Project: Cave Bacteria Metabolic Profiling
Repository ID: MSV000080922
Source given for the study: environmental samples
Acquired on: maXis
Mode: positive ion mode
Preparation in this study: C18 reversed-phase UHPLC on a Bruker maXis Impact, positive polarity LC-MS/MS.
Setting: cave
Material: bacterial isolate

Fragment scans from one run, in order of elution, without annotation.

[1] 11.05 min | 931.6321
99.0813|3.01,175.1293|6.74,186.1193|3.89
206.1391|3.17,244.1644|2.49,302.2085|2.66
313.1859|3.47,331.1925|2.37,389.2535|4.57
447.2803|2.98,447.3116|2.69,448.2873|2.69
505.3256|5.44,563.3677|6.35,621.4066|6.90
622.4130|2.69,672.4213|2.72,679.4471|5.22
680.4620|3.01,737.4929|4.79,738.5171|2.40
795.5295|4.60,796.5459|2.37,853.5673|4.18
854.5695|4.24,911.6125|3.37,929.9053|2.56
931.6320|100.00

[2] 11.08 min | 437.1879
80.9484|13.00,82.9421|10.24,95.0856|10.71
149.0289|8.41,169.0479|9.78,170.0185|9.94
171.0750|8.41,173.0069|13.15,174.9824|9.02
179.0194|14.22,180.9955|11.16,189.0032|16.97
199.0026|18.51,208.1341|8.72,213.1190|8.72
218.2245|11.93,223.1023|10.24,229.0618|8.87
231.0486|10.71,270.3043|9.33,271.0957|8.72
287.1776|9.33,309.1300|9.33,313.1712|16.82
345.1956|8.72,429.3241|8.87,435.3234|8.56
437.1860|100.00

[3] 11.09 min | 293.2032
90.9753|9.52,95.1050|9.00,113.9639|11.82
115.9638|100.00,116.9691|9.00,117.9584|65.43
118.9618|10.23,119.9569|25.76,120.0766|11.82
128.9586|10.23,133.9738|15.87,135.9731|10.41
155.9778|11.99,158.9660|9.17,165.0837|10.94
166.0684|13.93,173.1063|10.94,205.0600|12.17
211.9420|17.10,212.9449|11.29,221.1294|11.29
229.9535|26.10,237.8539|12.52,247.9697|12.52
249.1436|10.41,254.1413|9.70,263.0850|9.00
291.2542|9.00

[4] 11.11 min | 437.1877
108.0400|12.45,111.0398|12.66,115.9696|15.66
120.0462|13.31,140.0071|16.31,150.0221|16.74
153.0205|12.45,157.0572|12.66,158.0177|13.31
171.0648|14.81,183.0204|12.45,184.9808|12.66
187.0627|16.74,189.0011|14.16,194.0124|13.31
211.0322|12.23,216.0222|13.73,233.0675|12.45
241.0685|12.66,243.1283|12.02,253.1191|12.23
270.3078|12.23,303.1263|14.81,312.3610|15.45
313.1578|14.16,357.1639|13.95,391.1991|12.66
437.1880|100.00

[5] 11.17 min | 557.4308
142.9385|13.50,201.0434|9.16,213.0347|9.00
218.0041|9.97,219.1797|8.84,244.0431|8.52
245.0720|10.29,250.0163|8.84,257.1126|8.52
273.1317|9.33,273.2270|11.41,279.1897|8.52
287.1639|9.00,315.1101|9.33,327.1853|8.68
355.9809|8.84,373.2382|10.93,425.1453|10.13
425.2437|10.29,439.1945|9.16,507.8053|8.68
509.2755|8.84,513.2847|10.45,513.4603|10.61
525.8394|10.77,555.3223|9.48,555.3682|9.33
557.4297|100.00

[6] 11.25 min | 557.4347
115.9694|9.25,150.9373|8.06,162.0507|10.15
162.9959|9.41,202.0819|9.11,215.1229|7.61
232.0648|7.91,234.0798|8.06,256.2591|9.11
261.1122|9.85,327.2245|8.65,329.2307|9.25
343.2076|9.85,350.9322|7.61,354.9878|7.91
373.2256|9.25,378.7768|7.61,387.1381|10.45
387.1829|9.11,389.9099|9.25,392.0953|8.21
397.3714|7.61,414.2565|7.91,421.2443|8.36
442.9600|8.51,515.4757|7.76,554.4608|7.76
557.4293|100.00

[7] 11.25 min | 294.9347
74.9372|6.02,87.9409|7.84,90.9753|7.50
98.9621|8.29,100.9613|6.93,115.9634|100.00
116.9665|7.28,117.9586|70.46,117.9795|8.52
118.9576|6.25,119.9546|17.50,124.0757|7.39
133.9741|6.37,143.9956|6.02,158.9543|8.52
165.9812|7.16,177.1280|8.64,187.9606|5.80
202.1554|6.02,207.0886|5.91,211.9421|14.09
213.9421|6.37,229.9564|11.93,239.9398|6.48
249.9566|6.14,255.9633|7.16,257.2529|5.80
277.1178|7.50

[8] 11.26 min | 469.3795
97.1041|4.20,109.0960|3.34,116.0121|4.08
118.9638|3.39,156.8625|3.28,161.0173|3.68
162.0683|3.22,175.0047|3.22,199.0275|3.51
215.0294|4.54,219.0353|4.25,244.1423|3.34
253.0742|3.62,267.0930|3.11,281.0559|3.22
300.9574|3.91,301.2076|3.62,337.2093|3.80
339.1726|3.80,341.1681|3.16,354.2464|3.45
357.1931|3.91,359.1681|3.45,410.2767|4.49
429.2492|3.34,466.5272|11.10,467.5382|4.71
469.3786|100.00

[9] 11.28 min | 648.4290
117.0889|17.53,156.0843|11.36,158.9682|8.05
161.0854|7.39,213.0142|7.39,241.0339|7.39
327.2286|7.06,331.2243|14.00,343.2111|11.47
380.2354|6.73,380.7481|7.50,408.7562|6.95
409.7534|8.71,438.2990|8.60,438.7758|12.13
467.2906|13.45,496.7925|6.84,496.8324|9.37
565.2825|7.28,584.3829|7.06,621.4150|9.92
632.2922|8.27,644.8092|11.25,645.2383|6.73
645.4756|29.10,646.0767|7.28,646.4778|11.91
648.4280|100.00

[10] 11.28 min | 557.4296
56.9671|8.76,171.0123|6.70,184.9909|7.34
201.0179|6.19,205.0454|6.83,213.1100|9.15
238.9861|10.18,247.0440|9.53,267.1236|6.45
281.1192|6.57,287.1131|6.32,289.2423|7.99
323.0919|7.60,324.1682|6.70,325.2213|8.12
325.3001|10.96,330.8410|6.96,336.1662|7.48
339.1723|7.48,341.1970|6.83,367.1416|6.57
373.2309|7.86,373.3299|6.70,379.1905|6.32
398.1441|9.53,554.2451|6.83,555.5233|9.53
557.4294|100.00

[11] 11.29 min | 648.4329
111.0417|6.82,176.0607|7.15,184.8882|7.04
193.1574|7.15,215.1344|6.93,321.1951|8.88
327.2226|6.82,342.7105|7.25,351.2151|11.26
376.9682|7.04,380.2480|7.25,389.2419|9.64
409.2679|8.55,438.2699|7.36,439.2776|6.60
467.3018|12.88,524.8232|6.60,525.3372|8.88
525.8528|8.01,561.3400|6.71,563.3631|9.75
564.3616|7.90,616.8235|7.15,621.4131|16.34
644.2436|6.93,645.4881|16.34,646.4910|15.04
648.4323|100.00

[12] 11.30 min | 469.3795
138.9996|4.22,156.9945|4.22,164.1577|3.78
178.9766|4.22,182.9420|4.07,195.0460|4.00
206.0543|4.00,213.0839|4.52,242.0751|4.74
246.0717|5.18,258.1142|4.74,283.1191|4.15
287.1661|11.41,301.1299|5.18,308.9653|3.92
336.2428|4.52,337.1765|4.00,341.3063|4.15
353.2482|3.85,357.1556|5.04,358.2195|4.15
361.1977|4.15,367.1607|6.22,375.2643|4.22
401.2160|4.00,467.3399|5.04,467.5301|9.85
469.3792|100.00

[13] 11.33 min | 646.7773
117.0903|43.77,175.1304|47.92,186.1192|62.70
231.1149|36.40,233.1794|63.13,316.1943|31.35
331.2016|42.41,343.2062|44.24,345.2335|31.79
351.2182|41.02,371.2347|66.36,380.2373|36.40
389.2424|57.62,400.2373|35.03,400.7506|30.42
438.2784|41.48,447.2809|80.66,467.2940|55.76
467.7983|35.47,487.3174|34.57,496.3281|69.14
503.3358|40.09,505.3313|67.72,524.3362|29.03
554.3718|40.55,612.4183|31.35,621.4050|100.00
643.1752|30.42

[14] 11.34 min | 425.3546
98.9595|5.37,116.9698|6.52,127.9806|5.03
130.9986|4.76,131.0161|4.55,139.9997|4.35
140.9751|5.37,155.0133|4.35,156.9781|7.89
158.9708|8.91,172.9897|7.61,176.9810|6.87
177.9940|4.83,185.0064|7.34,189.0054|10.74
190.9962|11.35,197.0666|4.83,199.0612|4.55
201.0211|4.62,213.0171|4.83,217.0541|4.62
223.0987|4.62,239.0507|4.62,313.1300|4.62
389.0662|4.90,423.1880|6.52,423.3659|6.26
425.3527|100.00

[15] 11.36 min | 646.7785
108.0810|44.75,117.0909|89.50,187.1193|41.27
273.1808|45.32,291.2098|54.05,302.7013|41.27
313.1907|94.75,331.2172|43.01,343.2201|68.00
373.2260|55.79,380.2365|52.88,380.7404|63.38
389.2456|65.66,400.2505|44.18,438.2828|80.21
438.7971|43.01,445.2720|47.66,447.2836|44.75
467.2961|59.84,467.8025|70.91,496.3231|56.39
505.3349|56.39,554.3688|62.75,559.2213|41.84
563.3727|100.00,603.4025|43.58,621.4069|47.09
628.1705|41.84

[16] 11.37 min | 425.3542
117.9572|7.97,118.9659|9.11,130.9990|8.05
135.9696|5.75,140.9835|5.84,145.9051|6.81
149.1281|6.02,158.9920|7.87,163.1150|6.28
170.9900|8.85,173.0081|5.93,174.9939|10.17
176.9846|5.93,176.9996|7.08,181.0513|10.71
183.0463|9.03,185.0085|12.04,190.9952|13.01
199.0240|16.55,213.0409|6.02,217.0862|5.75
235.0975|6.28,241.0739|9.64,255.0764|9.03
299.2010|6.46,315.1873|7.08,343.2115|9.03
425.3538|100.00

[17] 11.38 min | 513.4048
88.0732|5.13,135.0002|4.53,146.9105|3.92
179.1068|4.45,200.9868|3.55,214.2459|3.78
224.9792|4.75,245.2241|3.62,256.2577|15.25
257.2598|3.70,284.2550|6.11,287.2544|3.78
306.8026|4.30,319.2160|4.53,322.1562|3.62
336.7981|3.78,340.1465|4.30,343.2144|8.07
344.2242|4.45,345.0508|4.07,371.2011|4.07
426.9951|4.15,439.1230|4.15,443.1392|3.70
470.3410|4.00,472.0280|3.62,511.2605|6.95
513.4038|100.00

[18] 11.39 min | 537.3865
96.0161|4.28,123.1208|3.66,175.0139|3.38
199.8611|3.38,233.0773|3.32,256.2568|3.43
266.0654|3.04,282.2807|5.01,284.2896|4.73
286.1874|3.72,301.1296|3.04,311.2853|3.27
325.2174|3.04,327.2216|6.02,329.1004|4.56
330.2445|2.98,339.0183|3.94,344.8699|3.04
354.8165|2.98,363.8011|7.60,373.2299|2.93
399.8114|3.55,444.8020|3.15,464.8907|3.10
517.7474|3.27,535.2473|3.43,535.3196|31.25
537.3881|100.00

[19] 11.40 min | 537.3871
101.0750|4.17,131.0591|3.40,141.9773|3.23
175.9839|3.02,191.0247|3.12,214.1323|3.89
231.1325|3.12,241.0984|3.89,256.2594|10.96
258.0978|3.78,268.9326|3.12,274.2706|3.29
283.2644|2.96,301.2087|3.67,325.2279|3.23
326.8287|4.39,329.2398|3.84,343.2122|3.07
349.1278|3.40,369.2017|5.26,370.0681|3.12
373.2195|3.07,397.7906|3.89,403.1766|3.51
425.3288|3.51,494.1989|3.23,535.3160|8.94
537.3865|100.00

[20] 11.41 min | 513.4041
107.9610|4.09,143.0119|4.09,145.0611|4.29
168.0358|4.23,179.1039|3.96,184.9771|3.88
204.9256|4.02,225.1520|3.61,230.2570|4.57
256.2573|9.47,271.1603|3.68,274.1932|4.70
285.1357|3.68,290.7855|3.68,299.1843|3.68
309.1430|3.82,311.2926|4.02,313.0205|4.09
338.1548|3.82,343.2152|5.04,351.1512|3.75
355.1930|3.82,378.2770|3.68,380.1892|4.16
398.4688|3.68,442.1895|4.02,451.6738|3.82
513.4030|100.00

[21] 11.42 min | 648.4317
87.0427|3.37,157.0991|5.94,175.1292|5.27
313.1901|4.39,331.2039|3.54,351.2339|5.40
380.2422|4.93,380.7422|4.13,389.2441|3.33
389.2809|3.92,390.2499|3.88,400.7573|3.67
409.7584|3.58,409.7906|3.29,438.7912|4.72
447.2879|9.06,487.3292|3.50,496.3204|5.99
502.3493|3.96,505.3249|3.71,525.3512|5.35
563.3594|3.37,583.3854|3.58,603.4086|4.09
621.4064|4.05,645.4834|5.82,646.4879|3.75
648.4316|100.00

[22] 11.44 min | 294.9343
93.0677|9.87,115.9624|100.00,116.9663|7.85
117.9573|65.14,117.9791|6.90,118.9548|6.66
119.9517|37.33,120.9566|8.44,123.1008|6.77
125.9528|7.01,126.9653|10.58,127.9600|8.92
133.9744|12.49,135.9660|13.79,152.9681|6.54
154.9734|6.90,158.9553|10.58,158.9879|9.16
185.9650|6.06,211.9422|11.77,213.0862|7.49
213.1227|7.49,223.1074|8.92,229.9508|11.06
247.9605|8.68,252.2237|6.77,254.2925|9.75
257.0672|7.97

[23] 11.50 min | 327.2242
90.9786|4.60,115.9620|4.49,117.9590|5.29
118.9633|5.87,174.9882|4.25,192.8714|8.17
194.8641|4.03,204.8604|4.08,212.8717|6.21
215.8889|9.14,216.8839|5.35,217.8814|6.73
224.8593|5.58,228.8921|6.32,230.8633|5.00
232.9033|4.37,233.8942|11.44,235.8885|8.80
239.8739|4.14,240.8683|5.69,241.8763|4.37
243.8773|5.98,244.8830|4.94,245.8756|8.17
251.8992|5.58,284.2865|4.43,325.2099|8.45
327.2248|100.00

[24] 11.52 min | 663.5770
137.0910|6.88,158.9626|7.39,176.9791|6.88
283.2016|7.51,291.1375|8.15,293.2407|6.88
329.2399|9.30,333.1323|7.26,335.2144|7.51
336.1613|8.03,369.1272|6.88,373.2287|7.14
381.3171|7.64,393.0781|6.88,407.1207|7.01
413.3488|9.05,430.1747|9.17,445.2745|8.53
456.1321|8.41,466.2961|7.77,483.2736|7.14
516.8326|7.26,541.3101|8.53,551.3081|9.30
603.3199|7.01,661.4399|16.43,661.4940|12.74
663.5759|100.00

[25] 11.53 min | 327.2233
98.9834|5.44,100.9549|4.73,109.1080|6.30
116.9706|5.44,117.9595|5.09,118.9662|8.88
123.0807|5.16,128.1420|4.23,151.0099|5.09
187.1131|4.37,192.8717|7.74,194.8658|5.16
215.8826|18.26,217.8852|5.44,220.8643|11.60
222.8629|7.09,231.8567|6.02,233.8981|16.98
234.8953|5.30,235.8918|5.09,236.8940|4.37
237.8894|4.30,238.8774|15.41,240.8725|5.01
243.8828|13.61,244.8810|6.73,325.2068|11.03
327.2239|100.00

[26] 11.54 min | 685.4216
65.9927|0.59,89.0606|0.80,141.9533|0.68
158.9551|0.76,160.0722|0.79,281.1447|0.71
287.1625|0.75,328.2236|0.68,335.1088|0.79
343.2172|0.72,345.0903|0.72,367.8603|0.74
368.8942|0.82,369.2111|0.70,371.1922|0.70
386.1765|0.72,417.2090|0.91,435.2853|0.71
473.1672|0.68,497.2669|1.05,503.1551|0.63
552.3161|0.89,553.2137|0.67,613.0353|0.68
642.5674|0.66,683.2493|0.75,683.5257|0.86
685.4240|100.00

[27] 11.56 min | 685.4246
553.3167|0.64,674.5758|0.64,679.6229|0.51
685.4236|100.00

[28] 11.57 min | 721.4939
121.0582|11.61,148.1245|10.42,158.9652|8.93
276.1645|9.67,325.2094|10.86,327.2216|12.50
379.2783|11.16,403.2318|8.63,439.1915|8.93
443.2302|8.93,447.2020|9.23,471.2628|8.93
495.2574|52.54,497.2800|9.67,537.1607|9.67
551.3201|55.37,552.3165|28.27,587.1954|9.52
607.3796|30.81,608.3824|21.73,609.3843|13.99
635.4129|8.63,663.4488|36.16,664.4474|22.77
685.4221|100.00,685.5164|8.78,685.5744|10.71
719.4869|10.57

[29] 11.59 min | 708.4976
133.0781|5.25,247.1990|5.41,291.2273|6.43
437.1855|6.98,439.1947|35.28,439.2824|7.06
440.1888|15.60,441.2062|6.74,495.0861|6.03
495.2094|5.33,495.2557|100.00,495.3148|10.35
496.2613|28.37,497.2654|13.32,539.1845|5.41
549.5264|5.41,551.3181|82.03,552.3201|59.62
553.3311|8.94,607.3805|84.08,608.3833|51.66
609.3880|11.76,610.3792|6.19,663.4435|70.95
663.5917|5.41,664.4429|44.90,665.4407|18.10
705.4591|6.43

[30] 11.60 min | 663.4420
133.0905|16.88,175.1328|15.83,186.1246|18.99
197.1076|16.62,285.1584|16.62,301.0802|16.88
325.9731|15.56,331.2053|17.41,342.2146|19.26
387.2318|16.88,400.2473|18.46,439.1940|23.74
440.1884|29.29,487.3062|17.15,495.2585|75.97
496.2579|17.41,496.3234|42.21,525.8505|16.88
551.3177|100.00,552.3241|21.89,581.2708|16.88
607.3754|42.47,608.3884|32.19,641.4291|15.83
648.0763|16.35,661.4406|45.39,661.5272|16.35
663.4487|32.19

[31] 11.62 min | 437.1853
86.0951|11.71,142.9354|9.51,144.9745|9.00
158.9700|9.00,158.9901|8.83,172.9824|8.66
173.0321|8.83,173.0922|9.68,176.9843|9.00
184.9766|15.62,199.0014|8.83,201.0396|10.02
227.0506|11.71,233.0639|9.17,241.0391|10.36
256.0574|9.51,288.2582|9.34,301.1285|11.04
325.0657|10.02,325.1948|9.17,363.1442|8.83
371.2151|9.84,389.1860|9.68,389.2527|10.02
390.2434|9.00,419.2373|13.07,420.3695|10.19
437.1845|100.00

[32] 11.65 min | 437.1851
107.9649|9.17,118.9785|7.31,126.9701|9.60
145.0128|7.31,149.0236|7.45,155.0127|9.60
173.0083|8.74,181.0133|9.03,193.0212|8.17
195.1313|7.45,215.2560|9.03,217.0562|7.02
242.2813|7.59,255.0565|7.45,303.1187|7.17
311.1586|7.74,327.2190|11.46,331.1698|12.76
349.1195|7.45,369.1844|7.74,370.0787|8.74
372.2231|7.59,389.2960|7.59,395.1734|7.59
420.2841|8.31,435.2646|7.88,435.4098|7.59
437.1853|100.00

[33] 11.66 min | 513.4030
90.9767|5.54,174.9882|3.95,181.9424|4.15
213.1236|4.15,243.9736|4.36,244.9837|3.81
256.2563|3.67,278.1266|3.60,283.2592|11.21
284.2610|3.88,284.2898|4.50,288.1975|4.08
299.1868|5.61,307.0837|3.60,308.7929|3.53
313.2026|4.64,316.9886|3.95,318.7961|3.53
343.2131|11.21,344.2231|5.67,375.1742|4.50
426.7884|3.60,454.3338|3.46,469.3743|6.92
471.3099|3.46,476.2769|3.67,511.3730|4.98
513.4047|100.00

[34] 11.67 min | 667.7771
90.9753|12.53,126.9790|9.06,157.0984|17.20
165.1337|11.47,255.2659|10.26,291.2389|9.60
294.9447|8.40,313.2059|9.86,327.2262|14.93
351.2170|18.79,389.2453|10.39,409.2571|18.53
429.3542|8.40,438.2906|8.67,438.7630|14.66
467.7947|8.80,503.3095|12.26,524.3334|11.33
525.3403|9.86,553.3349|9.60,632.4241|9.33
641.4236|8.53,648.0914|8.67,661.8004|9.33
662.1532|9.33,664.5814|27.60,665.5839|19.73
667.7750|100.00

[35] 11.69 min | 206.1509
48.9946|7.59,79.0527|6.59,90.8609|6.45
103.0502|21.06,103.0689|12.32,105.0685|100.00
106.0720|16.04,106.0956|4.30,107.0745|6.73
118.9611|6.16,122.0918|9.03,124.0928|6.16
126.9724|6.30,131.0747|9.60,133.9693|6.02
136.0943|8.74,136.9816|7.02,137.9721|8.59
138.0959|9.45,140.9816|5.16,145.0631|7.88
148.0808|6.30,149.0936|6.02,169.0160|5.87
177.1298|6.30,189.0868|7.31

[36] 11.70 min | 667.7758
115.0715|5.72,255.1517|5.31,301.1665|4.96
305.0493|5.24,331.2140|5.93,371.2313|5.93
373.2258|5.37,389.2464|11.85,409.2647|19.85
409.7609|8.69,429.2764|7.17,438.2769|7.37
438.7863|8.69,447.2934|7.93,448.2821|5.79
452.1840|5.17,467.3043|10.89,496.3284|6.62
505.3263|11.03,563.3679|6.34,604.4041|5.03
622.4185|5.44,641.9428|4.89,642.4868|5.17
659.8642|5.65,664.5812|11.44,665.5869|11.51
667.7758|100.00

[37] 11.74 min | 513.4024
90.9787|4.86,177.0505|5.30,183.0354|5.08
211.0944|4.93,212.2309|4.05,220.1391|4.86
239.0621|4.64,241.0794|5.30,256.2576|11.63
287.1492|4.64,289.1467|4.64,293.2057|4.78
301.1701|4.56,301.2046|4.78,327.2270|5.59
328.2209|4.34,343.2133|6.84,347.9692|4.12
355.2522|4.27,360.2714|4.34,373.2266|4.86
387.9599|4.19,408.1722|4.12,413.0419|4.49
426.7803|4.56,443.2007|6.84,471.3964|4.12
513.4026|100.00

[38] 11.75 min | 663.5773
89.0606|5.62,117.0894|8.69,133.0872|7.54
137.1072|5.83,186.1219|9.33,247.2037|5.05
313.1919|5.55,317.1618|5.05,329.1893|6.05
380.2287|6.41,389.2459|10.46,408.2441|5.83
409.2523|7.97,409.7573|7.19,429.2707|7.90
438.2782|19.08,447.2857|9.82,448.2843|9.04
467.2999|8.90,505.3293|8.26,525.3384|5.27
563.3659|6.62,583.3716|5.41,612.8993|4.98
621.4147|8.54,661.3915|5.27,661.4459|5.98
663.5778|100.00

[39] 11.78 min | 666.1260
115.0756|7.75,117.0859|9.74,175.1330|10.04
311.2964|7.26,313.1909|10.83,331.2036|14.71
342.2083|11.04,386.0666|8.65,389.2505|7.95
409.2569|11.43,409.7687|9.05,410.2696|13.92
438.2789|15.11,447.2825|12.13,467.3000|13.42
496.0989|8.05,496.2495|7.75,496.8203|9.54
505.3228|10.14,507.3320|8.95,525.3434|18.29
563.3705|14.51,594.4366|7.35,621.4050|10.04
663.4445|15.11,663.5767|100.00,664.2253|8.84
664.5814|84.08

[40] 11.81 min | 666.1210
158.9603|7.42,175.1291|11.02,186.1203|12.73
273.1822|5.94,274.2247|6.02,371.2390|7.26
380.2390|5.86,380.7366|8.51,389.2385|8.91
409.2560|6.87,437.3727|5.86,438.2777|12.19
438.8023|9.61,447.2847|8.51,467.2986|13.83
496.3183|9.53,505.3233|7.26,545.3492|6.72
554.3516|6.48,601.0256|6.56,621.4139|9.06
622.3992|7.50,642.3593|6.02,663.4485|7.50
663.5772|100.00,664.4467|6.41,664.5129|7.19
664.5773|52.25

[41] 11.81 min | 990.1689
115.0776|6.43,157.0981|5.76,158.0987|5.67
175.1295|4.61,186.1145|5.67,206.1369|12.59
217.1640|5.67,333.2039|6.15,349.2300|5.96
371.2296|6.15,401.1217|5.38,423.0708|6.92
506.3155|4.90,545.0424|4.80,621.4060|5.47
662.9195|4.71,680.4618|8.94,737.4919|8.17
766.9691|5.09,795.6653|5.57,796.5332|8.36
853.5610|6.63,911.5745|5.19,969.6572|8.26
982.9813|5.67,986.8511|5.00,987.7115|5.96
990.1691|100.00

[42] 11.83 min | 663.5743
186.1179|6.93,191.1390|5.66,225.1029|5.51
331.1993|8.12,371.2308|9.38,380.7394|6.26
389.2438|8.49,409.2587|20.70,409.7661|13.77
438.2784|9.75,439.7826|8.94,447.2810|14.22
448.2845|5.81,467.3000|11.17,467.7989|8.79
496.8232|5.73,503.3108|8.79,505.3158|8.04
525.3398|8.79,525.8395|8.42,545.3528|7.97
554.8541|5.81,563.3614|6.11,607.3768|7.22
621.3947|6.70,623.4189|5.66,661.4392|9.08
663.5760|100.00

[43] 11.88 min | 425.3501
115.9639|8.39,116.9698|13.21,126.9809|6.75
139.9987|8.10,140.0622|7.14,143.0044|7.23
145.0116|9.26,152.9919|9.55,155.0121|7.04
156.9783|7.04,157.0313|7.14,159.0297|10.13
160.9823|6.85,173.0054|8.68,175.0139|12.05
176.9883|9.64,183.0696|6.75,185.0066|13.31
187.0028|7.33,188.9577|6.95,189.0026|14.17
190.9961|17.75,195.0708|7.62,199.0591|7.14
231.0603|7.14,359.1982|8.00,422.4329|6.85
425.3505|100.00

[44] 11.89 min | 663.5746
90.9764|8.64,97.0662|4.74,99.0780|4.35
131.0356|5.03,147.0806|4.18,155.1780|4.29
184.8868|4.52,187.1233|4.46,313.1931|6.32
322.2218|4.46,327.2246|4.12,342.2134|8.81
380.7385|4.40,381.2341|4.80,389.2487|4.52
409.2569|7.06,438.2826|7.68,448.2901|4.97
449.2937|4.12,487.3266|4.24,495.2562|5.14
495.3146|5.14,496.3234|6.32,525.3379|5.65
554.3627|4.06,563.3568|4.24,661.4440|4.35
663.5732|100.00

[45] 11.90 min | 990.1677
117.0842|6.69,157.1204|6.37,158.1236|6.04
177.1133|7.44,186.1244|6.37,206.1469|7.66
222.8213|5.61,255.0461|5.83,260.8916|5.93
351.8161|6.15,373.2388|5.83,389.2672|5.50
431.2828|5.18,447.2757|8.95,455.1672|5.29
474.1563|5.50,484.4567|6.69,563.3730|8.53
564.1965|5.61,621.4012|5.72,679.4471|7.87
680.4494|8.85,737.4973|12.41,911.6025|8.20
912.6161|5.61,919.4224|5.29,982.5754|5.29
990.1657|100.00

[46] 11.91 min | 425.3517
116.9760|5.55,126.9672|5.64,131.0010|5.39
158.9952|7.24,159.0396|7.07,167.0081|5.55
167.0377|5.89,171.0265|5.81,172.9372|5.64
173.0392|8.50,174.9866|11.36,185.0056|9.85
186.0127|7.41,187.0030|9.85,187.0253|5.47
189.0009|15.23,201.0246|8.08,210.0348|6.15
217.0318|5.39,239.0486|5.39,259.1105|6.99
261.1033|5.30,341.1903|11.79,343.1897|6.31
354.2022|5.14,359.2027|8.08,385.2964|6.31
425.3487|100.00

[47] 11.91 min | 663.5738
133.0913|6.12,186.1212|11.54,233.1692|5.57
247.2033|6.52,255.1538|9.07,273.1778|10.34
291.2288|6.29,379.2214|5.81,380.7449|5.81
389.2399|19.18,400.2555|8.28,409.2619|10.90
409.7610|10.34,437.7625|5.73,438.2759|8.28
438.7781|9.70,445.2639|9.15,447.2797|6.60
467.2967|10.74,467.8063|8.51,495.2531|8.20
505.3227|6.68,519.3322|5.57,554.3650|6.84
563.3596|5.73,621.3969|10.42,661.4513|7.40
663.5765|100.00

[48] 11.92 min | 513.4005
116.0689|4.11,158.9594|3.88,183.0856|4.04
200.0254|4.11,223.0763|4.11,229.1197|4.27
240.0208|5.03,245.0666|4.49,257.1166|3.88
263.1372|5.71,274.2754|4.57,283.2562|7.69
284.2550|3.88,299.1769|5.03,311.2824|7.01
316.2303|4.11,327.2166|6.55,329.1627|4.87
343.2125|7.01,345.1995|5.18,345.2343|4.34
363.1389|3.96,365.2024|4.19,365.7838|4.64
399.0416|3.88,443.1364|5.26,509.4323|4.80
513.3996|100.00

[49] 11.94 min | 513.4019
133.0845|4.47,146.9094|4.99,147.9061|4.62
158.9544|4.02,172.9895|4.32,184.9786|4.10
186.0159|4.24,194.1571|4.77,198.2191|4.69
227.1293|3.87,228.1279|4.10,235.1646|4.39
252.1338|3.87,255.0840|4.02,271.2862|4.84
283.2549|15.78,284.2614|3.95,293.1100|4.69
297.2696|3.87,315.1814|3.95,335.0782|4.39
343.1640|6.56,343.2141|9.45,368.1524|4.02
399.1052|3.95,446.2587|4.39,471.3337|4.39
513.4021|100.00

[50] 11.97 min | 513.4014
88.0744|4.18,127.0838|3.78,164.1486|3.91
174.0132|3.57,190.0383|4.59,195.0721|4.45
205.0379|4.18,228.2269|4.52,256.2580|12.95
283.2577|7.48,284.2750|3.51,285.2679|5.12
286.9894|3.91,302.1421|3.51,328.2257|5.53
336.7971|5.40,343.2140|4.86,351.2492|3.98
354.9807|3.51,373.2219|3.64,376.1125|3.78
377.1694|3.78,399.9990|4.52,446.8003|4.79
467.1956|4.11,493.2590|3.57,510.2985|4.38
513.4016|100.00

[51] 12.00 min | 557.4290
159.1121|7.07,229.1496|6.23,231.0673|4.65
245.0259|5.21,254.1512|4.93,256.0561|4.28
269.2957|4.37,281.1499|5.30,289.1180|5.12
301.2067|4.65,312.1500|4.65,327.2141|4.56
328.2291|4.46,337.0529|7.07,341.2002|5.77
387.1281|5.12,388.0908|5.40,391.2809|4.65
441.7807|5.86,443.3153|4.37,475.3768|4.37
489.2012|6.05,495.0969|5.30,543.3391|4.65
554.1697|4.56,555.2380|4.84,555.4137|5.67
557.4257|100.00
